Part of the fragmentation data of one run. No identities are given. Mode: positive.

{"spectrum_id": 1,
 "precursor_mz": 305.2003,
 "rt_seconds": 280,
 "ions": [[95.091, 54], [107.078, 25], [108.086, 157], [110.100, 33], [120.086, 156], [121.094, 115], [122.100, 26], [124.081, 181], [134.102, 20], [138.098, 231], [162.098, 115], [166.093, 168], [167.100, 67], [168.107, 36], [172.118, 20], [180.110, 1000], [181.113, 125], [217.181, 28], [231.136, 27], [232.145, 22], [245.176, 203], [246.178, 46]]}

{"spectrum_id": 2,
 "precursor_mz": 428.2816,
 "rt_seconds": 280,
 "ions": [[102.073, 336], [124.085, 117], [133.092, 353], [138.061, 58], [138.093, 54], [139.069, 126], [146.104, 67], [155.105, 71], [177.116, 154], [180.110, 1000], [181.110, 165], [182.089, 60], [225.118, 55], [253.140, 55], [253.164, 55], [281.172, 53], [301.128, 90], [302.149, 89], [305.161, 60], [410.251, 137], [414.355, 104], [426.213, 64]]}

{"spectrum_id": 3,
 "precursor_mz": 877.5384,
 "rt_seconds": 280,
 "ions": [[132.115, 7], [133.091, 21], [134.096, 15], [136.077, 11], [141.058, 8], [143.074, 8], [155.077, 17], [166.092, 9], [168.107, 10], [177.118, 20], [178.123, 10], [180.111, 14], [182.086, 11], [229.163, 7], [293.203, 9], [305.197, 20], [355.169, 11], [681.829, 8], [873.587, 15], [874.500, 15], [874.566, 14], [877.541, 1000]]}

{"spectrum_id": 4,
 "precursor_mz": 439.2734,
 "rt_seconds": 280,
 "ions": [[102.072, 187], [121.073, 140], [124.085, 157], [131.075, 139], [133.092, 1000], [144.082, 255], [150.061, 238], [162.094, 189], [177.119, 783], [180.111, 491], [199.110, 156], [217.117, 155], [221.149, 233], [267.089, 165], [285.103, 166], [287.151, 150], [303.115, 203], [317.165, 243], [406.193, 431], [424.203, 587], [435.238, 174], [437.242, 197]]}

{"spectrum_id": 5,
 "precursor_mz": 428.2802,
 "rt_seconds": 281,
 "ions": [[102.071, 226], [120.086, 73], [133.091, 161], [146.072, 71], [165.063, 78], [177.122, 111], [180.065, 65], [180.109, 1000], [181.116, 110], [189.078, 75], [232.104, 66], [261.133, 91], [266.125, 73], [273.140, 76], [301.142, 80], [301.152, 80], [303.150, 67], [305.149, 82], [321.153, 69], [327.171, 66], [410.257, 86], [428.276, 90]]}

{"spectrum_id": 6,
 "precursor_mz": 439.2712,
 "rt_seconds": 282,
 "ions": [[120.085, 375], [126.097, 278], [133.092, 637], [136.083, 272], [150.097, 249], [155.080, 286], [166.093, 463], [177.120, 520], [180.110, 1000], [181.112, 271], [225.073, 274], [229.066, 281], [259.125, 281], [274.164, 294], [284.142, 408], [285.101, 430], [312.164, 251], [317.163, 403], [332.147, 261], [378.113, 417], [406.191, 630], [424.203, 460]]}

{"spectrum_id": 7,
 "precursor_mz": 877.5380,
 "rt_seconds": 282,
 "ions": [[120.084, 34], [126.063, 34], [130.089, 34], [156.093, 34], [168.108, 36], [173.090, 43], [180.109, 96], [181.112, 36], [182.089, 45], [230.172, 36], [263.156, 36], [305.201, 114], [306.203, 52], [355.174, 64], [391.177, 36], [403.117, 35], [572.228, 33], [649.311, 37], [649.330, 49], [875.397, 37], [875.436, 38], [877.538, 1000]]}

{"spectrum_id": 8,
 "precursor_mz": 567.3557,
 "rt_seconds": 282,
 "ions": [[111.050, 234], [113.065, 161], [133.092, 1000], [135.080, 186], [137.063, 260], [138.096, 282], [151.105, 177], [155.078, 442], [177.119, 413], [180.111, 601], [180.152, 148], [181.109, 364], [199.106, 223], [262.108, 199], [287.164, 167], [305.201, 366], [327.221, 153], [357.193, 149], [373.180, 150], [564.247, 146], [565.155, 154], [565.287, 186]]}

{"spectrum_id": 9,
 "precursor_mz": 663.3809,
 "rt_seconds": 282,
 "ions": [[136.081, 228], [166.092, 78], [168.106, 42], [171.157, 180], [177.109, 40], [180.108, 74], [182.088, 38], [188.077, 102], [199.152, 188], [205.105, 225], [233.140, 78], [261.136, 80], [267.109, 42], [295.108, 259], [296.112, 45], [302.163, 1000], [303.165, 264], [305.199, 98], [344.211, 38], [465.232, 184], [466.233, 49], [661.417, 53]]}

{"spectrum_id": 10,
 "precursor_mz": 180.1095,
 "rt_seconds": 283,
 "ions": [[54.939, 46], [72.030, 49], [75.942, 53], [87.903, 48], [92.933, 46], [93.065, 50], [106.067, 52], [107.083, 67], [108.048, 57], [108.084, 97], [110.095, 51], [119.081, 63], [120.086, 117], [121.092, 166], [122.061, 145], [136.082, 1000], [141.032, 48], [146.110, 59], [147.044, 49], [147.085, 47], [162.092, 55], [164.078, 82]]}

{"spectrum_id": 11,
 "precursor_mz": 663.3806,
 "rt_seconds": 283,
 "ions": [[136.083, 85], [164.078, 37], [168.109, 54], [180.108, 91], [182.089, 46], [188.078, 49], [199.151, 68], [205.106, 54], [249.099, 44], [261.134, 44], [267.113, 208], [268.116, 45], [285.125, 47], [295.109, 1000], [296.114, 232], [302.163, 387], [303.166, 71], [305.200, 82], [313.122, 167], [314.126, 46], [465.236, 67], [466.237, 36]]}

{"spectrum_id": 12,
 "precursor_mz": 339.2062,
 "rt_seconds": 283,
 "ions": [[120.087, 18], [122.065, 15], [126.096, 25], [136.082, 520], [137.085, 51], [164.078, 1000], [165.081, 71], [166.088, 15], [173.113, 11], [180.107, 12], [182.089, 218], [183.090, 18], [184.095, 11], [191.128, 29], [194.118, 11], [221.136, 16], [222.124, 14], [245.173, 17], [291.181, 42], [292.181, 11], [309.196, 26], [337.196, 21]]}

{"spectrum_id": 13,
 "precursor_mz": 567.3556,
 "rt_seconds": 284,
 "ions": [[111.047, 414], [113.063, 251], [120.087, 261], [133.093, 655], [137.068, 483], [164.077, 447], [166.091, 445], [168.109, 234], [177.115, 469], [180.110, 1000], [182.095, 230], [262.093, 232], [289.150, 256], [295.102, 285], [305.204, 306], [308.118, 247], [331.175, 287], [402.156, 349], [405.211, 247], [550.249, 235], [565.265, 232], [565.371, 268]]}

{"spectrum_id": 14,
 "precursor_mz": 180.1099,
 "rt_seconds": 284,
 "ions": [[91.056, 156], [101.141, 90], [106.070, 252], [107.075, 110], [108.045, 86], [108.061, 115], [108.083, 202], [117.062, 97], [120.085, 308], [121.095, 312], [122.070, 109], [122.098, 194], [126.070, 104], [134.101, 92], [135.068, 87], [136.080, 1000], [136.109, 105], [138.098, 99], [139.010, 110], [162.093, 92], [164.077, 97], [180.111, 146]]}

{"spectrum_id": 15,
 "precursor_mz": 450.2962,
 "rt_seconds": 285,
 "ions": [[102.073, 313], [120.086, 174], [124.086, 266], [133.092, 1000], [134.095, 136], [146.097, 269], [150.059, 98], [150.097, 155], [155.110, 181], [159.100, 155], [166.095, 121], [168.111, 126], [177.118, 406], [180.110, 442], [188.080, 94], [206.096, 99], [209.137, 104], [256.113, 102], [275.183, 101], [289.153, 99], [308.126, 109], [343.148, 143]]}

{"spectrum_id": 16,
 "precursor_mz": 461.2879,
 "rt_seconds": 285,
 "ions": [[89.066, 100], [102.074, 248], [120.086, 209], [124.085, 162], [133.092, 840], [139.058, 136], [144.084, 253], [156.084, 118], [164.079, 229], [166.099, 140], [168.083, 159], [168.107, 157], [177.120, 429], [180.109, 1000], [181.113, 103], [182.087, 122], [199.099, 103], [207.121, 300], [221.149, 174], [235.109, 118], [294.153, 153], [375.222, 118]]}

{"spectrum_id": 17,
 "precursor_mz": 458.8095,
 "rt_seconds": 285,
 "ions": [[102.072, 253], [120.085, 283], [124.083, 146], [133.092, 1000], [134.094, 161], [144.081, 312], [152.077, 169], [155.103, 235], [164.078, 413], [166.095, 155], [168.082, 329], [168.105, 187], [175.102, 120], [177.120, 861], [180.109, 981], [181.116, 140], [182.087, 151], [331.183, 387], [332.180, 131], [343.151, 131], [435.240, 154], [457.250, 145]]}

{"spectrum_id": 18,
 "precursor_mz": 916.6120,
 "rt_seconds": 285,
 "ions": [[131.074, 165], [133.092, 1000], [155.078, 65], [159.108, 85], [166.094, 69], [175.107, 126], [177.120, 577], [178.127, 135], [180.108, 89], [219.134, 65], [221.147, 290], [265.175, 96], [286.155, 69], [305.201, 103], [353.237, 78], [358.173, 70], [397.247, 66], [518.295, 72], [743.993, 70], [899.582, 254], [900.583, 84], [916.611, 424]]}

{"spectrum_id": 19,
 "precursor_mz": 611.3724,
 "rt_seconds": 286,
 "ions": [[166.093, 95], [180.110, 172], [343.180, 519], [344.188, 621], [345.197, 926], [346.199, 265], [466.254, 90], [467.255, 45], [468.275, 94], [469.278, 91], [470.287, 718], [471.292, 223], [484.268, 47], [485.274, 45], [486.283, 646], [487.287, 194], [565.332, 55], [591.344, 66], [608.343, 50], [608.844, 57], [609.356, 250], [611.372, 1000]]}

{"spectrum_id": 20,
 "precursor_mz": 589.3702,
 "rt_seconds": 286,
 "ions": [[113.063, 220], [133.092, 1000], [137.065, 285], [138.101, 262], [155.078, 238], [166.095, 257], [177.120, 501], [180.108, 512], [195.131, 255], [213.095, 263], [225.125, 280], [239.161, 293], [255.171, 422], [273.231, 218], [305.199, 325], [310.706, 360], [311.212, 227], [322.229, 672], [323.717, 329], [327.168, 222], [376.255, 214], [586.822, 218]]}

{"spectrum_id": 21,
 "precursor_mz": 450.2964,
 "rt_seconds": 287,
 "ions": [[102.071, 434], [120.087, 971], [126.067, 409], [130.067, 291], [133.093, 422], [143.124, 578], [146.098, 457], [150.093, 271], [159.097, 483], [164.078, 304], [166.097, 364], [168.109, 542], [171.122, 520], [180.109, 1000], [205.026, 298], [206.086, 300], [210.119, 287], [222.083, 281], [232.097, 281], [308.126, 452], [434.253, 279], [448.188, 479]]}

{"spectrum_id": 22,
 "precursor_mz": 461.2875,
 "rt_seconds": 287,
 "ions": [[116.075, 118], [120.087, 189], [124.079, 99], [126.096, 116], [133.091, 96], [136.080, 107], [144.084, 215], [157.143, 91], [164.083, 237], [177.121, 177], [180.108, 1000], [181.111, 118], [207.122, 932], [208.126, 91], [212.138, 96], [221.140, 106], [235.118, 285], [283.119, 113], [294.146, 167], [295.152, 91], [342.216, 88], [459.311, 97]]}

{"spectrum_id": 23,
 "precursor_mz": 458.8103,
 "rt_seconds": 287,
 "ions": [[124.084, 262], [126.097, 186], [133.092, 547], [136.083, 287], [149.074, 208], [150.097, 236], [152.077, 203], [164.075, 534], [166.098, 226], [168.087, 301], [168.107, 207], [177.122, 252], [180.109, 1000], [182.088, 190], [185.172, 706], [199.187, 185], [206.090, 176], [213.168, 466], [245.197, 362], [315.152, 202], [331.179, 565], [457.265, 327]]}

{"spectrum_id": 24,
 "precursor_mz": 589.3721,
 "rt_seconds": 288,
 "ions": [[120.088, 408], [133.094, 1000], [138.099, 317], [155.078, 466], [164.116, 352], [177.120, 503], [180.110, 891], [194.126, 284], [255.167, 538], [261.165, 317], [268.181, 310], [279.706, 397], [287.163, 301], [297.170, 288], [305.196, 304], [310.710, 431], [311.125, 281], [322.239, 332], [322.729, 295], [323.228, 283], [336.728, 279], [587.260, 333]]}

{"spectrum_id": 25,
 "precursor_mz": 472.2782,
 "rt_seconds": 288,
 "ions": [[102.072, 48], [124.087, 31], [130.067, 32], [133.092, 89], [168.083, 84], [168.107, 38], [177.123, 46], [180.110, 98], [182.103, 48], [288.169, 41], [301.181, 58], [302.183, 28], [303.188, 46], [329.173, 59], [345.193, 52], [346.185, 39], [347.189, 1000], [348.190, 154], [349.198, 26], [454.261, 26], [469.281, 33], [472.279, 182]]}

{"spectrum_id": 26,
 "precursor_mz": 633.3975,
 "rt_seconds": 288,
 "ions": [[111.048, 54], [133.092, 106], [137.065, 71], [155.081, 52], [177.119, 47], [180.110, 122], [243.137, 52], [261.144, 41], [287.160, 47], [307.181, 40], [343.182, 1000], [344.186, 259], [466.252, 47], [467.262, 102], [481.280, 40], [510.250, 51], [511.257, 76], [608.865, 43], [630.362, 114], [630.864, 182], [631.302, 42], [631.360, 78]]}

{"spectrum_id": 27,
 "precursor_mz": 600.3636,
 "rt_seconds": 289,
 "ions": [[137.067, 543], [155.078, 466], [161.069, 393], [180.111, 1000], [184.080, 308], [189.088, 290], [261.148, 351], [276.147, 303], [291.172, 325], [292.108, 369], [293.112, 347], [294.111, 397], [299.105, 302], [305.192, 323], [345.195, 325], [349.194, 327], [437.234, 423], [470.294, 308], [471.287, 294], [472.272, 353], [597.364, 363], [598.360, 438]]}

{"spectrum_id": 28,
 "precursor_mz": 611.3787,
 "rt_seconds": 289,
 "ions": [[124.082, 55], [126.097, 22], [133.093, 43], [142.094, 75], [166.094, 117], [180.111, 78], [319.183, 22], [343.182, 30], [344.190, 61], [345.200, 892], [346.202, 209], [347.207, 32], [468.270, 22], [470.291, 1000], [471.293, 313], [472.295, 48], [486.286, 699], [487.290, 239], [488.291, 32], [593.368, 23], [609.358, 40], [611.378, 841]]}

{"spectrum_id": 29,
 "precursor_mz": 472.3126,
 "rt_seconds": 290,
 "ions": [[102.072, 466], [120.085, 115], [124.087, 162], [131.079, 128], [133.093, 690], [146.100, 199], [152.082, 97], [155.109, 125], [164.086, 145], [168.084, 91], [168.108, 146], [177.121, 223], [180.110, 363], [182.100, 587], [281.104, 99], [301.181, 237], [304.134, 95], [329.180, 100], [345.197, 163], [347.188, 1000], [348.192, 253], [349.201, 136]]}

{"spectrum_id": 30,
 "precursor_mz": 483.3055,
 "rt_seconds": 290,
 "ions": [[102.075, 211], [124.086, 286], [131.076, 114], [133.093, 1000], [134.097, 79], [144.083, 263], [155.106, 170], [156.085, 94], [166.096, 117], [168.112, 103], [170.070, 78], [177.121, 661], [180.110, 115], [185.105, 93], [201.137, 77], [210.127, 78], [221.150, 195], [326.147, 81], [331.192, 82], [338.141, 95], [419.241, 89], [467.189, 77]]}

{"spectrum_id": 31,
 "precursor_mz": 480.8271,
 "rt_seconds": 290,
 "ions": [[102.072, 347], [111.080, 121], [120.086, 170], [124.086, 177], [126.095, 119], [133.093, 1000], [144.083, 193], [146.103, 134], [155.109, 155], [156.084, 122], [166.097, 130], [175.111, 141], [177.121, 643], [180.111, 350], [181.108, 161], [199.100, 136], [221.145, 161], [266.118, 119], [313.168, 132], [442.129, 155], [461.136, 133], [479.275, 124]]}

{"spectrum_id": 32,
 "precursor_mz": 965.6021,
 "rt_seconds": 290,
 "ions": [[113.067, 18], [133.092, 26], [134.097, 19], [141.059, 29], [155.079, 56], [177.086, 20], [177.118, 17], [178.122, 20], [180.112, 29], [181.117, 16], [187.106, 17], [205.116, 27], [273.191, 19], [297.100, 17], [303.172, 18], [347.175, 18], [467.192, 17], [570.318, 17], [902.345, 18], [962.604, 21], [963.596, 22], [965.606, 1000]]}

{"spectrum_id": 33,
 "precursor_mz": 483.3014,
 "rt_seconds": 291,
 "ions": [[102.074, 274], [110.073, 193], [120.085, 236], [124.086, 183], [133.093, 1000], [144.082, 181], [166.097, 357], [168.073, 155], [177.121, 581], [180.108, 467], [194.091, 169], [198.132, 163], [210.125, 157], [267.125, 160], [303.153, 158], [324.120, 167], [326.138, 159], [326.160, 159], [358.194, 272], [360.191, 422], [361.208, 243], [480.321, 155]]}

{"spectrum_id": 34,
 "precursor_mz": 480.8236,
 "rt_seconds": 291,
 "ions": [[120.087, 465], [126.096, 254], [132.109, 266], [133.091, 864], [134.097, 235], [144.083, 255], [156.081, 206], [166.094, 278], [173.135, 337], [177.121, 557], [180.071, 214], [180.110, 1000], [181.119, 246], [218.094, 231], [279.181, 243], [287.209, 260], [326.137, 211], [338.144, 268], [358.196, 262], [360.199, 302], [384.157, 226], [442.123, 304]]}

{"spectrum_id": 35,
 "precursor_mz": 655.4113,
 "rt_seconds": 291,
 "ions": [[113.064, 218], [133.091, 909], [134.096, 247], [155.077, 199], [166.093, 198], [177.121, 466], [178.122, 191], [180.108, 588], [181.111, 186], [221.151, 220], [261.140, 341], [283.185, 234], [303.188, 198], [305.203, 193], [331.183, 207], [349.194, 198], [375.200, 187], [426.296, 235], [481.289, 214], [652.371, 1000], [652.874, 731], [653.375, 460]]}

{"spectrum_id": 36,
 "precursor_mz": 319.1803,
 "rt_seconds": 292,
 "ions": [[106.070, 142], [107.080, 141], [108.086, 125], [132.085, 177], [134.067, 255], [135.072, 165], [136.083, 158], [148.081, 796], [149.082, 180], [160.077, 128], [163.129, 159], [166.092, 1000], [176.076, 276], [188.111, 130], [194.090, 840], [195.095, 168], [202.131, 123], [216.108, 175], [219.147, 127], [230.119, 191], [258.130, 152], [259.148, 160]]}

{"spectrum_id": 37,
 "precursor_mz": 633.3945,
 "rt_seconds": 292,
 "ions": [[111.049, 41], [133.091, 189], [137.065, 40], [155.076, 32], [177.118, 124], [180.108, 82], [199.103, 37], [221.147, 30], [243.133, 39], [287.158, 47], [327.217, 29], [331.191, 32], [343.179, 1000], [344.181, 223], [418.187, 27], [466.252, 36], [467.258, 32], [481.281, 34], [510.241, 77], [511.247, 55], [630.360, 29], [630.870, 33]]}

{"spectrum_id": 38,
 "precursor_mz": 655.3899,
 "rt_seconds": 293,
 "ions": [[113.064, 48], [133.091, 111], [137.063, 50], [155.078, 65], [166.097, 54], [177.121, 112], [180.108, 175], [229.165, 60], [261.141, 88], [287.152, 64], [305.167, 48], [305.200, 53], [331.179, 50], [349.191, 61], [393.234, 53], [437.251, 89], [569.337, 45], [652.373, 380], [652.876, 210], [653.373, 196], [653.884, 64], [655.382, 1000]]}

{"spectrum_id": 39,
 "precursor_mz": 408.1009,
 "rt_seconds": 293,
 "ions": [[129.062, 28], [132.091, 28], [152.082, 33], [163.073, 32], [180.108, 59], [232.063, 30], [258.040, 329], [259.045, 42], [260.041, 129], [263.150, 34], [281.155, 29], [286.038, 1000], [287.042, 178], [288.034, 309], [289.039, 28], [304.049, 321], [304.098, 34], [305.053, 80], [306.047, 72], [332.082, 31], [334.053, 28], [362.059, 37]]}

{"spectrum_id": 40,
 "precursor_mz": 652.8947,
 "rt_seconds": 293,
 "ions": [[111.052, 278], [133.091, 1000], [134.096, 403], [166.093, 501], [168.107, 280], [177.118, 313], [180.108, 748], [213.132, 297], [217.116, 409], [287.160, 526], [303.153, 286], [303.175, 292], [305.195, 288], [349.197, 383], [393.229, 683], [437.252, 859], [481.286, 440], [482.249, 942], [483.249, 361], [484.254, 348], [509.223, 278], [525.314, 565]]}

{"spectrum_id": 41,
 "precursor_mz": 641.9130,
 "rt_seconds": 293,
 "ions": [[133.091, 260], [177.119, 125], [180.108, 127], [239.161, 96], [343.178, 391], [344.185, 1000], [345.189, 918], [346.194, 359], [347.199, 135], [349.196, 160], [377.760, 111], [393.228, 257], [437.253, 271], [469.272, 232], [470.278, 421], [471.282, 247], [481.281, 196], [513.263, 172], [525.309, 106], [638.352, 511], [639.357, 615], [640.347, 188]]}

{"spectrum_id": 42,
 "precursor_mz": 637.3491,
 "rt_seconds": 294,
 "ions": [[271.154, 19], [329.162, 11], [343.179, 344], [344.188, 1000], [345.190, 196], [346.190, 26], [468.267, 19], [469.276, 144], [470.279, 47], [512.260, 103], [513.262, 33], [637.350, 312]]}

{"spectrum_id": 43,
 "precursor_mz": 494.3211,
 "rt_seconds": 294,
 "ions": [[102.072, 261], [120.085, 77], [124.085, 304], [131.077, 92], [133.090, 1000], [134.096, 114], [135.050, 88], [146.097, 111], [152.075, 84], [155.106, 96], [158.104, 91], [159.113, 92], [166.096, 78], [175.106, 101], [177.118, 347], [180.108, 277], [201.134, 87], [206.087, 192], [241.102, 79], [250.128, 94], [304.131, 94], [341.204, 83]]}

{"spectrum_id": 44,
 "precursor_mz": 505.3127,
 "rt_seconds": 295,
 "ions": [[102.072, 217], [117.097, 76], [124.087, 176], [133.090, 1000], [144.083, 313], [146.099, 73], [149.068, 71], [155.107, 103], [166.092, 165], [168.109, 122], [177.119, 546], [178.120, 72], [180.108, 339], [188.114, 72], [192.115, 78], [217.105, 74], [221.146, 130], [243.129, 108], [277.082, 74], [305.162, 87], [331.182, 112], [505.319, 105]]}

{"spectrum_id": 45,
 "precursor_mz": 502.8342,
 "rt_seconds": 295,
 "ions": [[102.073, 299], [124.087, 147], [133.091, 1000], [138.095, 188], [144.081, 338], [146.099, 176], [166.097, 246], [168.112, 137], [169.110, 133], [177.118, 458], [180.107, 486], [181.107, 128], [199.120, 111], [210.094, 283], [218.081, 103], [245.126, 109], [255.167, 157], [342.142, 107], [359.173, 165], [500.292, 220], [501.235, 117], [501.286, 186]]}

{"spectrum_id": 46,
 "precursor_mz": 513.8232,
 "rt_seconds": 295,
 "ions": [[124.086, 371], [133.090, 1000], [136.081, 383], [144.080, 568], [152.078, 322], [153.071, 308], [166.094, 631], [168.109, 369], [177.118, 937], [180.112, 798], [184.082, 318], [188.105, 379], [199.102, 324], [208.107, 352], [210.122, 306], [221.144, 556], [224.104, 613], [229.165, 308], [233.083, 365], [277.104, 375], [389.215, 458], [395.176, 314]]}

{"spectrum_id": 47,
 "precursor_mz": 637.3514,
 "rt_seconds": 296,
 "ions": [[271.153, 24], [285.169, 12], [329.161, 15], [343.179, 420], [344.188, 1000], [344.794, 11], [345.189, 238], [346.190, 31], [396.240, 10], [468.266, 24], [469.275, 170], [470.278, 59], [471.281, 13], [512.258, 121], [513.262, 44], [637.350, 374]]}

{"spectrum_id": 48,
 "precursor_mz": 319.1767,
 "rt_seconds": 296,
 "ions": [[120.085, 193], [124.080, 288], [136.080, 406], [148.081, 248], [164.075, 284], [166.091, 239], [169.079, 263], [180.107, 240], [194.085, 213], [198.123, 199], [211.132, 421], [212.139, 395], [225.143, 253], [269.135, 449], [270.145, 256], [271.154, 349], [272.157, 267], [283.155, 366], [284.160, 322], [285.170, 1000], [286.168, 194], [299.187, 417]]}

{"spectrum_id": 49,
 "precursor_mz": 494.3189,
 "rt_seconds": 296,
 "ions": [[102.071, 422], [120.086, 379], [131.079, 334], [133.091, 617], [136.079, 320], [155.106, 299], [166.092, 454], [168.104, 440], [177.118, 350], [180.108, 1000], [184.079, 515], [198.074, 287], [199.184, 332], [206.089, 393], [213.136, 299], [227.188, 297], [230.127, 397], [246.114, 303], [250.117, 405], [344.188, 305], [349.176, 332], [474.233, 285]]}

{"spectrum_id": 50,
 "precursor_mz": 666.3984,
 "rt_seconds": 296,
 "ions": [[111.046, 356], [114.107, 371], [133.090, 1000], [155.073, 443], [177.116, 881], [180.110, 324], [199.100, 408], [217.110, 478], [243.130, 384], [261.139, 463], [287.161, 384], [305.169, 305], [349.198, 642], [371.248, 292], [375.212, 395], [393.223, 553], [437.255, 550], [466.251, 529], [481.276, 371], [482.282, 349], [525.312, 493], [635.335, 411]]}

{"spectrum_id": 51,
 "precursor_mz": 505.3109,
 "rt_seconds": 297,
 "ions": [[133.091, 628], [154.091, 196], [156.083, 232], [167.053, 171], [177.117, 270], [180.108, 1000], [201.130, 168], [202.073, 188], [206.080, 228], [212.111, 201], [216.105, 192], [217.128, 186], [236.106, 222], [245.126, 213], [252.099, 186], [259.121, 217], [261.172, 211], [301.127, 188], [327.132, 176], [328.145, 171], [341.157, 181], [362.127, 188]]}

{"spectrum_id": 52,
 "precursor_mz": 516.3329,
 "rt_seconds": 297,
 "ions": [[102.072, 527], [111.077, 66], [115.079, 51], [120.084, 37], [124.085, 282], [131.075, 66], [133.090, 1000], [134.093, 72], [146.099, 132], [155.103, 167], [159.102, 35], [166.093, 36], [168.110, 63], [177.117, 453], [178.121, 55], [180.108, 118], [181.115, 45], [221.146, 44], [224.104, 51], [226.126, 68], [389.225, 35], [514.304, 38]]}

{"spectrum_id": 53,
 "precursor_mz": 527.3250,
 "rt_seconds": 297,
 "ions": [[102.071, 165], [124.085, 115], [131.075, 82], [133.091, 1000], [134.095, 78], [144.082, 342], [146.098, 101], [155.104, 81], [166.094, 169], [175.104, 74], [177.118, 599], [180.108, 98], [185.136, 72], [188.109, 40], [199.131, 50], [221.145, 173], [265.173, 45], [287.154, 45], [331.183, 57], [391.210, 37], [479.262, 45], [525.302, 52]]}

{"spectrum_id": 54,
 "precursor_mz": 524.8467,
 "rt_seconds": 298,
 "ions": [[102.071, 160], [111.077, 55], [124.085, 140], [131.074, 50], [133.090, 1000], [134.094, 73], [144.081, 201], [146.099, 76], [155.104, 158], [166.093, 103], [168.109, 46], [175.101, 65], [177.118, 548], [178.120, 62], [180.107, 122], [188.112, 51], [199.131, 39], [221.147, 128], [347.180, 43], [375.205, 43], [391.210, 41], [523.293, 52]]}

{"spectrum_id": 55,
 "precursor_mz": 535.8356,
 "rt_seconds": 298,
 "ions": [[102.072, 190], [131.075, 155], [133.091, 1000], [134.094, 115], [144.082, 631], [146.098, 109], [155.104, 118], [166.095, 345], [168.108, 139], [177.118, 650], [180.108, 232], [188.111, 95], [189.046, 81], [221.146, 229], [232.084, 129], [233.080, 115], [240.121, 117], [262.133, 102], [277.104, 121], [331.187, 86], [513.297, 84], [525.310, 85]]}

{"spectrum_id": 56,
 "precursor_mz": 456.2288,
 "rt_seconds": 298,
 "ions": [[108.084, 91], [126.096, 84], [150.096, 132], [164.039, 39], [166.094, 60], [168.107, 438], [180.108, 78], [229.095, 41], [253.105, 101], [275.187, 63], [285.133, 350], [286.139, 64], [293.199, 50], [295.118, 100], [313.129, 1000], [314.133, 174], [330.139, 39], [331.140, 538], [332.144, 82], [438.217, 330], [439.223, 115], [456.227, 534]]}

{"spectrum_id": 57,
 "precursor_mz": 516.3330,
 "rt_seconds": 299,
 "ions": [[102.072, 480], [111.078, 102], [120.085, 99], [124.085, 180], [133.091, 1000], [146.099, 207], [148.082, 76], [155.104, 128], [161.097, 94], [168.105, 128], [171.121, 74], [177.119, 265], [180.108, 858], [181.109, 187], [194.130, 73], [198.079, 83], [216.086, 124], [226.124, 99], [357.189, 177], [358.197, 74], [389.219, 79], [502.140, 87]]}

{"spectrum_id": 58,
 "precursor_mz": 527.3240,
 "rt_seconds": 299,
 "ions": [[102.070, 300], [111.078, 144], [124.085, 109], [126.094, 104], [133.090, 1000], [134.095, 135], [137.103, 116], [144.083, 449], [157.140, 328], [166.096, 240], [168.108, 107], [177.117, 845], [180.107, 292], [185.134, 434], [185.169, 123], [213.167, 281], [221.143, 355], [243.120, 120], [265.179, 104], [284.204, 342], [331.188, 102], [435.248, 120]]}

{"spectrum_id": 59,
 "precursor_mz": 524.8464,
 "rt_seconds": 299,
 "ions": [[120.084, 145], [133.090, 1000], [144.082, 381], [146.100, 260], [157.139, 229], [166.092, 191], [168.108, 193], [175.102, 223], [177.118, 709], [178.116, 183], [180.107, 753], [181.111, 177], [185.137, 285], [185.172, 170], [188.116, 132], [192.106, 154], [218.081, 140], [284.206, 192], [321.149, 143], [340.144, 137], [523.221, 143], [523.293, 158]]}

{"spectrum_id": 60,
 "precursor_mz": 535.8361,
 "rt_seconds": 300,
 "ions": [[102.076, 228], [120.084, 271], [124.087, 301], [133.091, 762], [144.082, 655], [155.106, 224], [166.092, 319], [168.106, 301], [177.118, 747], [178.093, 205], [180.107, 1000], [181.108, 212], [196.105, 207], [210.121, 367], [232.082, 442], [240.116, 263], [265.172, 198], [410.177, 236], [425.211, 207], [533.184, 246], [534.206, 198], [534.247, 234]]}

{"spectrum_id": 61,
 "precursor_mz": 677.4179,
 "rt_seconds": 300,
 "ions": [[111.049, 250], [113.063, 130], [131.074, 130], [133.091, 1000], [137.063, 141], [155.075, 170], [157.092, 105], [168.109, 125], [175.101, 152], [177.117, 536], [180.108, 254], [195.129, 98], [199.104, 135], [201.127, 98], [239.156, 132], [263.145, 89], [265.173, 106], [283.182, 125], [287.161, 104], [321.152, 94], [331.184, 128], [674.901, 118]]}

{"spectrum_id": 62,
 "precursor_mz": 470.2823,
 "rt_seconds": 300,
 "ions": [[110.075, 57], [126.096, 45], [152.077, 53], [156.082, 116], [166.091, 195], [178.093, 67], [180.109, 87], [182.097, 91], [271.151, 33], [272.159, 27], [285.170, 107], [303.177, 37], [327.182, 29], [343.182, 56], [344.184, 208], [345.193, 1000], [346.141, 35], [346.196, 263], [347.196, 34], [468.268, 35], [468.323, 29], [470.283, 423]]}

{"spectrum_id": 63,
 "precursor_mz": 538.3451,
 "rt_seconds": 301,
 "ions": [[102.071, 462], [111.076, 91], [115.079, 29], [117.094, 44], [124.084, 301], [126.093, 35], [131.075, 48], [133.090, 1000], [134.094, 86], [136.093, 29], [146.098, 188], [155.105, 102], [159.103, 34], [168.110, 60], [175.101, 65], [177.119, 514], [178.121, 50], [179.127, 32], [180.107, 97], [181.113, 32], [221.146, 45], [232.081, 43]]}

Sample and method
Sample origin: Homo sapiens
Instrument: maXis
Study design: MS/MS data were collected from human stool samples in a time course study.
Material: stool
Method: maXis instrument, MS/MS
Title: Human Stool Study from Human Stool
